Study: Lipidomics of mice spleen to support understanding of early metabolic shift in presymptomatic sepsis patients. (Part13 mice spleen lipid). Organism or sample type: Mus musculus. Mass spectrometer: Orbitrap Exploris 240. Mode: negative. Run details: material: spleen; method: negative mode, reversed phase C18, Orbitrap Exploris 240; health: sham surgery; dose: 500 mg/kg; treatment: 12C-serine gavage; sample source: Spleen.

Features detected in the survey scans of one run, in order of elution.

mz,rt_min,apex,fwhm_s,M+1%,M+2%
928.066,4.75,1.7e5,9,-,-
886.118,4.76,4.3e5,3,-,-
859.115,4.76,2.8e5,3,-,-
857.115,4.76,2.7e5,5,-,-
847.086,4.76,2.7e5,6,58,101
378.918,4.76,2.4e5,8,-,-
888.116,4.76,2.2e5,6,-,-
918.084,4.76,1.7e5,6,-,-
971.100,4.76,1.5e5,6,-,-
874.118,4.76,1.5e5,6,-,-
297.047,4.77,8.5e5,5,-,-
924.143,4.77,3.4e5,7,55,-
837.175,4.77,2.8e5,6,-,-
847.206,4.77,1.9e5,4,-,-
227.491,4.77,1.8e5,8,-,-
576.863,4.77,1.5e5,8,-,-
944.065,4.78,6.6e5,8,-,-
942.068,4.78,5.6e5,8,83,-
838.175,4.78,2.9e5,6,-,-
917.174,4.78,2.5e5,7,-,-
858.116,4.78,2.5e5,5,-,-
570.846,4.78,2.3e5,11,-,-
864.195,4.78,1.8e5,3,-,-
917.084,4.78,1.7e5,8,-,-
923.142,4.79,3.5e5,6,-,-
847.161,4.79,2.6e5,8,-,-
946.063,4.79,2.4e5,8,-,-
897.081,4.80,8.0e5,8,-,-
907.059,4.80,4.9e5,10,-,-
960.071,4.80,1.6e5,4,84,-
918.032,4.81,6.3e5,10,74,-
906.062,4.81,4.2e5,10,-,-
880.061,4.81,3.2e5,9,59,-
909.059,4.81,2.3e5,4,-,-
986.114,4.82,1.1e5,3,-,-
321.904,4.84,1.2e5,79,-,-
695.130,4.87,1.7e5,5,55,42
704.026,4.87,1.4e5,5,58,100
714.054,4.88,1.2e5,4,44,54
870.008,4.91,1.2e5,6,-,-
877.114,4.92,4.4e5,6,75,64
938.089,4.92,2.9e5,5,74,80
699.094,4.92,1.9e5,4,51,38
930.062,4.92,1.7e5,6,72,64
965.990,4.92,1.5e5,5,65,54
963.991,4.92,1.3e5,5,67,-
799.141,4.92,1.3e5,9,62,52
903.980,4.93,7.1e5,5,60,-
845.533,4.93,5.6e5,5,54,14
779.115,4.93,5.0e5,5,63,84
857.131,4.93,4.6e5,6,72,71
934.066,4.93,2.8e5,5,88,64
806.136,4.93,2.5e5,5,68,52
937.015,4.93,1.9e5,4,66,71
949.120,4.93,1.1e5,5,56,-
871.008,4.94,1.7e5,6,72,34
974.020,4.94,1.5e5,5,74,97
869.010,4.94,1.4e5,6,-,-
912.016,4.94,1.2e5,5,87,-
818.066,4.94,1.2e5,8,80,66
920.030,5.00,1.0e5,7,-,-
566.443,5.01,1.0e5,5,41,-
204.974,5.10,9.8e4,27,-,-
221.842,5.12,5.0e5,75,-,-
257.819,5.12,2.1e5,75,-,-
588.467,5.12,1.2e5,5,42,-
494.106,5.13,1.6e5,24,-,-
954.122,5.13,1.4e5,6,78,44
953.121,5.13,1.3e5,6,-,-
769.147,5.14,1.5e5,5,66,48
745.111,5.14,1.4e5,6,68,59
727.033,5.14,1.4e5,7,50,-
686.060,5.14,1.1e5,5,-,-
667.135,5.15,7.2e5,6,61,44
728.107,5.15,5.6e5,6,62,75
718.047,5.15,5.0e5,5,38,-
764.037,5.15,4.3e5,6,57,69
695.995,5.15,3.7e5,7,53,55
563.130,5.15,3.3e5,5,-,-
754.008,5.15,2.1e5,6,62,-
564.129,5.15,2.0e5,5,-,-
709.181,5.15,1.9e5,5,60,27
774.065,5.15,1.8e5,5,57,38
788.074,5.15,1.6e5,5,68,70
745.502,5.15,1.4e5,6,46,-
461.116,5.15,1.3e5,6,42,20
565.128,5.15,1.2e5,5,-,-
789.144,5.16,5.8e5,5,71,55
693.997,5.16,3.3e5,6,58,-
738.135,5.16,2.7e5,5,68,39
712.058,5.16,1.8e5,6,63,-
720.079,5.16,1.5e5,6,57,52
215.868,5.17,3.1e5,76,-,-
756.005,5.17,2.5e5,6,41,42
671.099,5.17,2.2e5,5,69,54
905.112,5.17,1.8e5,5,53,-
662.084,5.17,1.7e5,5,49,47
702.030,5.17,1.7e5,6,37,-
729.031,5.17,1.4e5,6,47,-
623.168,5.17,1.0e5,5,49,40
769.502,5.18,2.5e5,5,42,-
881.518,5.18,2.2e5,5,49,26
916.006,5.18,1.9e5,5,56,49
914.009,5.18,1.4e5,5,87,-
838.011,5.25,3.1e5,5,68,-
755.114,5.25,2.3e5,5,60,40
827.982,5.25,1.3e5,3,69,85
831.977,5.25,1.0e5,3,69,-
840.009,5.26,3.5e5,5,67,42
829.115,5.26,1.9e5,4,80,-
774.039,5.26,1.0e5,5,54,61
824.544,5.27,1.5e5,6,-,-
802.121,5.28,4.3e5,6,-,-
834.111,5.28,2.0e5,6,41,-
866.007,5.28,1.9e5,5,68,-
812.128,5.28,1.5e5,6,76,-
938.044,5.28,1.4e5,6,85,-
920.029,5.28,1.0e5,4,-,-
818.066,5.28,1.0e5,16,71,-
803.122,5.29,3.7e5,7,71,44
832.113,5.29,3.7e5,6,-,-
891.009,5.29,2.4e5,6,54,101
817.140,5.29,2.3e5,3,-,-
901.038,5.29,1.9e5,6,75,84
928.014,5.29,1.7e5,6,88,-
632.493,5.29,1.4e5,3,-,-
744.227,5.29,1.3e5,5,-,-
446.905,5.29,1.1e5,9,-,-
917.024,5.29,1.1e5,6,-,-
227.493,5.29,1.0e5,6,-,-
789.144,5.30,7.5e5,5,73,51
831.112,5.30,3.7e5,6,-,-
876.038,5.30,3.5e5,5,63,-
833.034,5.30,3.4e5,5,77,90
815.141,5.30,2.6e5,6,-,-
653.088,5.30,2.3e5,5,66,-
930.013,5.30,2.1e5,5,82,-
203.074,5.30,2.0e5,6,-,-
299.866,5.30,1.3e5,43,-,-
220.814,5.30,1.0e5,23,-,-
828.154,5.30,1.0e5,7,-,-
203.087,5.31,5.7e5,6,-,-
816.142,5.31,2.4e5,5,-,-
903.116,5.31,1.9e5,4,72,-
896.082,5.31,1.4e5,7,-,-
799.141,5.31,1.3e5,12,-,-
745.550,5.33,3.3e5,6,42,-
201.071,5.33,1.1e5,6,-,-
830.156,5.33,1.0e5,5,-,-
902.113,5.33,1.0e5,3,-,-
849.547,5.33,1.0e5,9,-,-
839.505,5.34,1.9e5,6,60,-
901.475,5.34,1.3e5,5,-,-
729.178,5.34,1.2e5,10,66,-
806.497,5.36,6.0e5,7,48,18
221.889,5.36,1.1e5,74,-,-
898.559,5.37,4.2e5,6,50,17
255.822,5.37,2.3e5,74,-,-
848.544,5.37,1.8e5,8,-,-
812.041,5.41,7.3e5,5,68,-
1007.148,5.41,4.3e5,6,72,83
1030.047,5.41,3.2e5,5,65,47
931.130,5.41,2.9e5,5,55,43
956.151,5.41,2.9e5,6,75,72
1028.049,5.41,2.9e5,6,91,-
803.105,5.41,2.8e5,5,78,69
842.127,5.41,2.7e5,6,60,42
929.131,5.41,2.4e5,5,84,-
845.077,5.41,1.8e5,5,77,83
818.030,5.41,1.7e5,5,41,-
748.513,5.41,1.5e5,8,-,-
837.045,5.41,1.1e5,5,51,-
846.154,5.41,1.0e5,5,69,71
1020.018,5.42,2.5e5,5,69,65
785.180,5.42,2.0e5,5,72,60
820.074,5.42,1.7e5,5,54,-
1439.304,5.42,1.3e5,4,130,105
872.053,5.42,1.2e5,6,64,-
1018.020,5.44,1.5e5,5,100,-
874.050,5.44,1.4e5,6,57,-
884.053,5.49,1.0e5,35,-,-
987.476,5.52,1.4e5,5,44,-
925.505,5.53,2.1e5,5,55,-
816.140,5.53,1.0e5,5,69,23
779.115,5.55,7.5e5,5,71,87
806.135,5.55,5.8e5,5,82,64
798.529,5.55,4.1e5,7,43,12
789.144,5.55,2.2e5,6,60,59
832.513,5.55,1.9e5,9,-,-
928.015,5.55,1.8e5,4,53,81
876.038,5.55,1.8e5,6,60,-
892.080,5.55,1.7e5,7,84,90
833.036,5.55,1.3e5,6,69,84
893.010,5.55,1.0e5,5,53,39
902.113,5.55,1.0e5,6,88,78
797.533,5.56,1.3e5,6,-,-
831.112,5.56,1.3e5,5,-,-
815.139,5.56,1.1e5,5,-,-
901.037,5.57,1.3e5,5,80,77
895.084,5.57,1.1e5,8,70,38
